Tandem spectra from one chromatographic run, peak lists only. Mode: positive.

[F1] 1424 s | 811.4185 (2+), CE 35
Ion m/z:
666.197,667.068,680.224,680.973,722.809,723.644,728.154,736.744,737.570,788.372,789.078,793.717,794.568,801.923,995.411,1065.350,1066.544,1164.555,1165.519,1166.533,1221.788,1222.611
abundance:
124,55,550,168,129,33,73,999,364,186,69,152,29,44,40,32,77,80,193,72,41,77

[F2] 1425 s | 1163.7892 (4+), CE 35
Ion m/z:
1102.609,1107.448,1126.707,1130.886,1131.514,1135.404,1136.191,1383.481,1419.821,1420.824,1432.211,1437.756,1438.420,1464.434,1469.989,1470.907,1475.355,1476.261,1501.835,1507.760,1513.361,1514.062
abundance:
43,136,120,191,68,401,63,49,119,46,87,119,65,72,218,47,202,999,65,117,476,118

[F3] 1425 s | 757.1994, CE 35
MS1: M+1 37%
Ion m/z:
257.153,274.152,293.069,301.195,303.086,432.259,456.271,464.812,491.309,508.982,545.437,546.328,573.983,574.953,576.706,593.680,594.404,595.126,627.263,643.385,675.434,725.014
abundance:
116,143,283,71,999,517,63,189,90,95,81,97,115,76,64,393,933,92,96,65,160,84

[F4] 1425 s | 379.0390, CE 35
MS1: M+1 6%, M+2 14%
Ion m/z:
309.962,310.951
abundance:
318,999

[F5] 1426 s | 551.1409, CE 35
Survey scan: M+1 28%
Ion m/z:
179.082,195.033,303.114,327.128,345.118,369.198,383.146,400.987,411.136,515.068,533.010
abundance:
32,33,999,62,91,45,40,26,55,69,178

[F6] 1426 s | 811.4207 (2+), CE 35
Ion m/z:
665.813,666.475,680.248,681.018,722.777,723.446,728.151,736.763,737.479,788.488,793.219,794.055,994.412,995.432,1065.529,1066.502,1164.489,1165.492,1166.516,1221.675,1222.539,1223.478
abundance:
29,154,523,192,124,48,74,999,355,237,41,83,31,50,46,78,81,199,66,37,68,28

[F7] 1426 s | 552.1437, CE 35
Ion m/z:
179.035,180.079,195.020,303.094,304.074,327.106,328.233,345.148,346.097,370.183,383.186,384.179,402.068,411.150,412.184,497.869,515.415,516.163,533.005,533.996
abundance:
34,27,33,737,999,26,59,55,98,47,31,48,26,21,73,21,32,100,41,289

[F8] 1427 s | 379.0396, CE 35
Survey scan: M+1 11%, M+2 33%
Ion m/z:
309.985,310.979
abundance:
324,999

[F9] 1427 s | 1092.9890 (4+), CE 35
Ion m/z:
1023.689,1027.479,1032.193,1049.018,1051.439,1053.274,1055.664,1056.423,1057.402,1060.133,1064.486,1337.898,1369.630,1374.737,1375.767,1381.275,1382.045,1407.042,1412.944,1413.703,1418.686,1419.339
abundance:
103,108,140,243,93,266,278,103,177,421,482,95,175,107,218,756,166,113,326,284,887,999

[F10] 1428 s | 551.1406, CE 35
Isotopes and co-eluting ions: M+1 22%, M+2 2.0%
Ion m/z:
179.129,195.112,303.089,327.171,345.165,369.240,383.092,400.949,411.156,515.051,533.033
abundance:
36,36,999,55,88,54,46,26,52,89,167

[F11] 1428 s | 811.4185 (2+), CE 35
Ion m/z:
666.207,666.938,679.885,680.507,681.422,723.045,727.699,736.740,737.529,788.484,793.734,801.889,802.592,994.454,1065.551,1066.514,1164.555,1165.542,1166.574,1221.649,1222.567,1223.639
abundance:
145,63,130,474,52,149,28,999,372,224,147,36,36,25,52,86,97,178,79,42,80,27

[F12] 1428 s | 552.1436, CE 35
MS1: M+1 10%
Ion m/z:
177.160,179.025,180.086,195.021,303.084,304.187,324.309,327.155,328.213,345.104,346.167,369.250,370.206,383.180,384.109,401.020,411.051,412.221,514.924,516.080,533.066,534.106
abundance:
24,50,27,24,933,999,28,35,46,52,93,28,49,29,28,26,22,65,22,127,72,263

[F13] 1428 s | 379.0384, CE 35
Ion m/z:
309.959,310.945
abundance:
307,999

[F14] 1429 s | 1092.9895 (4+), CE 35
Ion m/z:
1027.469,1032.196,1051.556,1052.773,1053.555,1056.174,1057.514,1060.095,1060.730,1064.663,1337.829,1360.671,1364.017,1366.854,1369.955,1375.437,1381.349,1385.595,1407.295,1412.952,1413.726,1419.065
abundance:
47,58,50,65,93,101,204,200,80,255,49,57,64,49,90,76,392,45,106,161,100,999

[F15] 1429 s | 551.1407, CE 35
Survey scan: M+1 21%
Ion m/z:
179.004,195.057,303.098,327.171,345.127,369.190,383.125,401.041,411.105,515.017,533.077
abundance:
43,31,999,56,90,43,36,21,63,83,175

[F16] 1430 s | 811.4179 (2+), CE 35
Ion m/z:
308.204,456.372,666.292,666.900,680.209,681.036,722.986,728.055,736.447,737.084,788.502,793.808,802.099,994.493,995.460,1065.475,1066.435,1164.526,1165.520,1166.490,1221.474,1222.484
abundance:
34,28,117,35,495,185,177,71,245,999,273,109,31,27,35,57,81,70,178,72,33,80

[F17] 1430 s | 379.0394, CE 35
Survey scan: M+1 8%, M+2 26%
Ion m/z:
310.043,310.979
abundance:
326,999

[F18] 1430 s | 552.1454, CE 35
Ion m/z:
177.105,179.053,180.108,195.133,286.083,303.089,304.115,324.260,327.180,328.118,345.037,346.197,369.169,370.168,383.026,384.128,411.262,412.114,438.182,516.183,533.228,534.055
abundance:
21,31,22,30,20,659,999,59,31,69,62,99,30,52,32,45,37,97,23,130,54,257

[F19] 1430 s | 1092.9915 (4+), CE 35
Ion m/z:
1016.769,1031.427,1052.945,1055.836,1057.421,1058.094,1060.169,1064.703,1264.493,1343.803,1347.881,1353.239,1363.807,1370.191,1375.583,1381.289,1382.025,1407.234,1413.601,1418.544,1419.218,1420.241
abundance:
55,60,68,301,53,133,313,369,61,61,53,61,79,155,175,382,91,67,224,244,999,68

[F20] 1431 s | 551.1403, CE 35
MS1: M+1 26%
Ion m/z:
179.048,195.093,303.088,327.099,345.186,369.120,383.061,401.063,411.187,514.971,533.023
abundance:
40,28,999,59,96,49,45,39,58,92,193

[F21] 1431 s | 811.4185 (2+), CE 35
Ion m/z:
666.221,666.960,680.242,680.945,722.821,723.552,728.060,736.762,737.458,788.326,788.943,793.200,793.962,801.835,994.465,1065.567,1066.475,1164.549,1165.525,1166.546,1221.469,1222.523
abundance:
132,35,500,173,126,54,80,999,338,178,118,35,95,33,28,36,90,82,214,58,27,98

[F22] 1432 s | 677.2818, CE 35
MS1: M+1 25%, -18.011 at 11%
Ion m/z:
281.258,328.138,337.238,383.313,396.342,429.358,462.055,487.851,515.380,544.316,574.025,597.574,601.460,626.029,627.125,639.765,641.325,645.115,646.961,649.312,657.060,659.237
abundance:
107,86,151,195,97,78,68,99,275,118,133,80,90,70,290,75,188,451,143,74,103,999

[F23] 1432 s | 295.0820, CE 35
Ion m/z:
176.036,196.080,215.058,220.090,233.166,240.062,248.080,248.984,250.135,253.041,260.081,275.096,277.960
abundance:
100,297,44,39,53,30,32,26,80,21,21,91,999

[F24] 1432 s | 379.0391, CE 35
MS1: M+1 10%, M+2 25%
Ion m/z:
309.995,310.969
abundance:
305,999

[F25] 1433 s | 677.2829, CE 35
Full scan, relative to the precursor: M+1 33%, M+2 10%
Ion m/z:
233.136,275.217,305.099,352.933,375.266,376.080,393.035,409.339,451.180,492.562,499.142,520.106,522.100,532.673,596.525,617.461,619.245,626.972,641.338,645.023,658.947,659.604
abundance:
54,44,125,52,51,48,40,47,48,73,37,62,41,211,311,80,101,166,57,173,999,275

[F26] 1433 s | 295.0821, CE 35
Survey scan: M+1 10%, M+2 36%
Ion m/z:
176.100,195.973,215.119,220.144,233.140,240.118,248.032,250.176,260.103,275.242,277.992
abundance:
80,394,38,23,33,24,40,48,21,86,999

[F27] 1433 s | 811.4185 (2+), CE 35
Ion m/z:
308.256,666.252,666.900,680.365,681.366,722.990,728.042,736.822,737.524,788.532,793.640,794.762,802.194,995.505,1065.492,1066.478,1164.539,1165.557,1166.558,1221.550,1222.594,1223.556
abundance:
23,82,46,671,49,200,68,999,288,242,109,24,42,40,56,99,70,164,48,28,66,36

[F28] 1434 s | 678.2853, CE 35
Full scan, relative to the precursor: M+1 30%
Ion m/z:
304.973,385.418,407.853,456.422,498.145,503.418,514.120,516.604,521.248,523.982,531.471,559.518,587.904,593.188,602.345,618.379,619.202,646.164,653.117,655.268,660.157,660.930
abundance:
55,80,75,104,69,72,94,92,158,111,50,94,65,54,51,196,70,82,52,61,999,91

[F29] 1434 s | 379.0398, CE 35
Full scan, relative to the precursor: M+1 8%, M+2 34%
Ion m/z:
310.011,310.981
abundance:
286,999

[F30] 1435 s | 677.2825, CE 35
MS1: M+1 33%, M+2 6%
Ion m/z:
298.965,383.307,385.321,389.222,401.073,425.374,465.309,483.345,497.015,515.079,522.507,524.047,529.279,531.596,541.849,587.326,601.034,626.872,627.509,633.278,645.423,659.173
abundance:
79,60,116,45,43,45,87,41,103,129,99,44,44,90,98,75,70,124,146,70,142,999

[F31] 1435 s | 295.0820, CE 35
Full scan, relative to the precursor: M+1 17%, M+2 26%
Ion m/z:
176.095,196.056,215.135,220.066,233.079,235.103,240.207,248.024,249.060,250.076,253.026,260.055,275.193,277.993
abundance:
94,357,36,29,67,29,20,57,29,58,28,53,99,999

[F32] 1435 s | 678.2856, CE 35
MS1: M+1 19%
Ion m/z:
284.224,285.254,347.030,428.905,430.140,536.717,540.399,544.879,580.172,588.358,602.323,612.423,616.978,619.298,628.419,634.723,641.909,646.162,648.402,649.476,660.159,663.822
abundance:
55,69,128,45,138,161,89,157,61,119,100,153,52,63,52,58,59,314,103,116,999,54

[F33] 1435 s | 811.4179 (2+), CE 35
Ion m/z:
666.264,667.032,679.917,680.533,722.529,723.154,727.626,728.551,736.777,737.469,788.364,789.034,793.932,801.996,995.489,1065.416,1066.472,1164.684,1165.535,1166.530,1221.537,1222.560
abundance:
118,44,145,439,59,147,43,43,999,367,159,92,138,41,43,64,75,104,172,48,37,71

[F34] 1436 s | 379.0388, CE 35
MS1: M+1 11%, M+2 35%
Ion m/z:
309.957,310.961
abundance:
299,999

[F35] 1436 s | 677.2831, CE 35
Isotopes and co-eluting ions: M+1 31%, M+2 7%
Ion m/z:
275.219,283.256,287.218,305.285,335.127,382.390,385.147,445.057,488.344,489.312,490.656,515.233,520.294,544.452,553.299,571.250,585.246,587.370,627.121,645.192,649.302,659.145
abundance:
110,82,152,300,119,167,96,100,200,198,88,234,100,125,99,98,115,145,315,696,129,999

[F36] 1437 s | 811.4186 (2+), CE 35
Ion m/z:
308.192,666.254,680.203,680.978,722.831,728.140,736.791,737.499,788.317,788.919,793.662,794.542,802.037,1065.502,1066.453,1067.494,1164.541,1165.491,1166.427,1221.610,1222.539,1223.476
abundance:
43,140,523,194,149,81,999,345,180,90,83,61,36,38,46,38,92,219,61,43,68,31

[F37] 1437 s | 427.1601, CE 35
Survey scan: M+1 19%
Ion m/z:
153.065,212.879,251.192,265.209,307.250,325.212,336.955,351.034,355.417,358.071,367.719,369.240,372.867,381.004,390.390,391.474,399.388,400.261,409.266,410.247,417.933,425.215
abundance:
47,52,76,999,234,46,307,128,91,59,53,101,58,113,68,51,70,206,500,143,99,47

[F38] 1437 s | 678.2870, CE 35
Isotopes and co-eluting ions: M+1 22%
Ion m/z:
305.333,306.327,332.023,348.097,426.382,465.205,489.420,515.978,528.019,544.936,557.163,578.396,593.445,596.752,602.472,628.367,634.550,642.552,646.275,648.694,660.109,660.794
abundance:
117,203,127,96,110,262,135,326,288,135,197,194,236,311,150,175,104,332,762,232,999,104

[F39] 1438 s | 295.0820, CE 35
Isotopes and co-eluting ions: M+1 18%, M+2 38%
Ion m/z:
176.117,196.015,215.105,220.086,233.102,235.146,240.170,248.158,249.069,250.140,253.141,260.118,275.110,277.979
abundance:
99,316,24,22,51,22,25,46,160,96,27,23,62,999

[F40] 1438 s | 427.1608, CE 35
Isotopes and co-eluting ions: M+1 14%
Ion m/z:
177.090,215.276,234.095,246.798,251.288,265.140,276.744,306.996,331.244,334.190,335.810,346.029,355.049,364.102,369.167,397.251,397.965,399.216,400.252,409.100,416.456,417.725
abundance:
360,61,102,151,126,999,60,190,56,66,72,108,186,86,110,58,175,122,92,490,124,82

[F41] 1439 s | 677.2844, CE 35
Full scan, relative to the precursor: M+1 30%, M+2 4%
Ion m/z:
195.104,335.374,385.085,433.521,462.372,487.514,497.418,501.400,504.175,505.961,515.404,520.113,563.904,565.974,575.953,603.818,627.042,629.258,640.931,645.301,659.141,660.186
abundance:
115,72,278,123,129,77,111,142,114,285,248,263,75,79,77,111,105,65,304,773,999,109

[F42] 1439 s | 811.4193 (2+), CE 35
Ion m/z:
308.261,666.198,666.942,680.381,681.563,722.990,728.110,736.307,736.982,737.947,788.450,793.281,793.995,802.104,995.595,1065.398,1066.400,1164.641,1165.549,1166.561,1221.519,1222.526
abundance:
29,129,47,575,27,150,63,136,999,41,203,48,64,43,32,41,61,83,146,48,32,60

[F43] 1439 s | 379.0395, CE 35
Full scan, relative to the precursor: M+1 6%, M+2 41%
Ion m/z:
310.042,310.962
abundance:
353,999

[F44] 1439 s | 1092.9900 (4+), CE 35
Ion m/z:
1035.728,1051.071,1053.083,1055.562,1057.317,1060.080,1064.449,1343.647,1347.177,1360.419,1364.397,1366.670,1369.471,1373.878,1375.091,1380.692,1381.371,1407.406,1412.734,1413.410,1414.340,1418.905
abundance:
74,48,99,188,97,177,277,51,57,65,48,70,50,53,311,191,378,82,99,61,53,999

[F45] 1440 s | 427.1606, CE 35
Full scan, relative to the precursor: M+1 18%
Ion m/z:
177.056,199.159,237.049,239.222,265.141,273.145,284.009,291.013,297.139,314.317,318.849,327.843,337.324,345.292,359.156,372.663,373.367,380.965,391.324,407.223,409.157,418.761
abundance:
138,68,60,114,999,60,79,85,109,98,85,72,89,73,151,118,67,65,140,122,419,282

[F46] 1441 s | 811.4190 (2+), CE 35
Ion m/z:
666.215,666.956,679.767,680.475,722.998,727.739,728.638,736.970,788.537,793.183,793.930,802.557,1065.512,1066.543,1164.599,1165.534,1166.553,1221.504,1222.502,1223.580
abundance:
81,27,76,412,127,27,40,999,160,48,60,24,27,61,70,126,59,27,74,22

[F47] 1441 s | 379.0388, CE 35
Ion m/z:
309.975,310.938
abundance:
318,999

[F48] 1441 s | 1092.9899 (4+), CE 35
Ion m/z:
1036.079,1050.945,1051.621,1053.276,1055.508,1056.217,1057.508,1059.879,1060.630,1064.397,1328.521,1364.262,1366.498,1369.345,1375.427,1381.173,1400.314,1407.259,1412.912,1413.708,1418.136,1418.848
abundance:
114,72,95,137,104,96,94,217,120,362,73,113,104,145,320,450,83,93,229,103,147,999

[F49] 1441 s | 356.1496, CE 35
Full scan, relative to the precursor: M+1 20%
Ion m/z:
147.120,219.056,236.083,285.084,297.190,338.406,339.130
abundance:
23,409,999,91,22,79,723

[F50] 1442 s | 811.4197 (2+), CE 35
Ion m/z:
665.744,666.436,680.229,681.120,722.840,723.562,728.109,736.756,737.466,788.280,788.987,793.703,801.861,995.388,1065.378,1066.426,1164.525,1165.549,1166.536,1221.485,1222.520,1223.526
abundance:
31,141,516,144,136,43,60,999,327,153,80,124,45,33,38,83,101,185,58,36,86,34

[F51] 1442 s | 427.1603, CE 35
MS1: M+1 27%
Ion m/z:
185.107,197.184,227.022,265.199,292.311,303.271,307.075,319.058,336.873,350.829,353.797,374.820,380.695,381.413,383.387,385.263,387.173,391.159,396.236,400.456,406.014,409.078
abundance:
134,116,175,807,139,94,118,275,246,146,105,102,102,249,209,102,88,88,130,111,121,999

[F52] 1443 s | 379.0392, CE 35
Ion m/z:
309.987,310.974
abundance:
309,999

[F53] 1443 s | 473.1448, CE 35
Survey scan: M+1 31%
Ion m/z:
165.013,179.152,224.923,232.977,247.244,305.325,309.032,319.179,382.990,395.339,410.969,411.760,413.412,415.041,427.062,429.428,430.446,431.380,435.050,437.270,455.219,458.213
abundance:
287,173,241,79,182,217,393,117,156,102,150,160,630,117,290,291,101,142,144,85,999,115

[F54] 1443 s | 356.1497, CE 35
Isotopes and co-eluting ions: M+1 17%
Ion m/z:
147.114,219.083,236.059,245.198,285.164,297.144,338.417,339.134
abundance:
24,403,999,21,77,25,77,686

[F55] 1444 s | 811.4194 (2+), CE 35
Ion m/z:
666.151,666.869,680.223,680.993,722.971,728.017,736.958,788.495,793.217,793.976,995.401,1065.497,1066.503,1067.451,1164.474,1165.493,1166.428,1221.435,1222.546,1223.497
abundance:
93,31,373,124,119,57,999,180,43,75,32,38,68,26,58,133,51,26,57,25

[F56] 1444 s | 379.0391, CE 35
Ion m/z:
310.042,310.961
abundance:
402,999

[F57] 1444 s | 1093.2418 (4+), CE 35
Ion m/z:
1031.782,1040.016,1048.958,1051.643,1053.154,1055.804,1057.476,1059.898,1064.049,1064.729,1332.306,1337.892,1343.189,1360.681,1368.930,1374.721,1375.576,1381.122,1412.976,1413.935,1418.864,1419.915
abundance:
57,39,77,63,57,221,109,206,73,65,45,56,42,38,61,36,195,490,281,54,999,39

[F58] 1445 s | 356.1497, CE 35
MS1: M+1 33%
Ion m/z:
146.975,219.064,236.134,285.124,297.227,339.050
abundance:
33,401,999,76,41,808

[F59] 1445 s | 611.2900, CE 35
Ion m/z:
195.039,196.164,236.185,237.215,365.268,366.261,367.233,368.261,369.226,370.211,397.276,398.328,399.271,436.309,437.239,438.274,448.221,449.259,450.225,579.212,593.211,594.272
abundance:
158,79,50,54,52,83,83,47,73,87,360,609,816,50,81,133,204,616,999,448,64,75

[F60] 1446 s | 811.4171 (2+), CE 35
Ion m/z:
456.279,666.198,666.955,679.745,680.492,681.495,722.715,723.505,728.173,736.794,737.449,780.031,788.581,793.585,802.162,995.508,1065.425,1066.508,1164.512,1165.554,1166.563,1222.473
abundance:
33,114,32,108,639,50,123,70,70,999,317,36,282,90,38,49,38,69,95,198,95,93

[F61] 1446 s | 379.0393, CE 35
Ion m/z:
309.956,310.951
abundance:
313,999

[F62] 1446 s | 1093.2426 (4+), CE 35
Ion m/z:
1029.002,1036.344,1048.913,1051.027,1052.942,1056.091,1057.239,1060.152,1064.420,1298.542,1323.840,1363.521,1369.097,1375.136,1381.013,1381.688,1384.728,1385.830,1407.195,1413.099,1418.221,1418.900
abundance:
55,89,127,52,68,83,205,265,279,80,55,55,53,151,363,106,72,56,55,261,106,999

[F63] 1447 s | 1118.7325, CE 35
Ion m/z:
485.155,792.365,821.874,846.606,860.954,878.382,886.619,904.462,938.842,994.159,1013.872,1099.969
abundance:
134,391,225,462,572,272,200,641,213,519,209,999

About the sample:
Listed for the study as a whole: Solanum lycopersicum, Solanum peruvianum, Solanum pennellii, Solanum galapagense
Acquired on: LTQ-FT (Thermo Fisher Scientific)
Sample: organism: Solanum galapagense; cultivar: LA1408; tissue: fruit
Study: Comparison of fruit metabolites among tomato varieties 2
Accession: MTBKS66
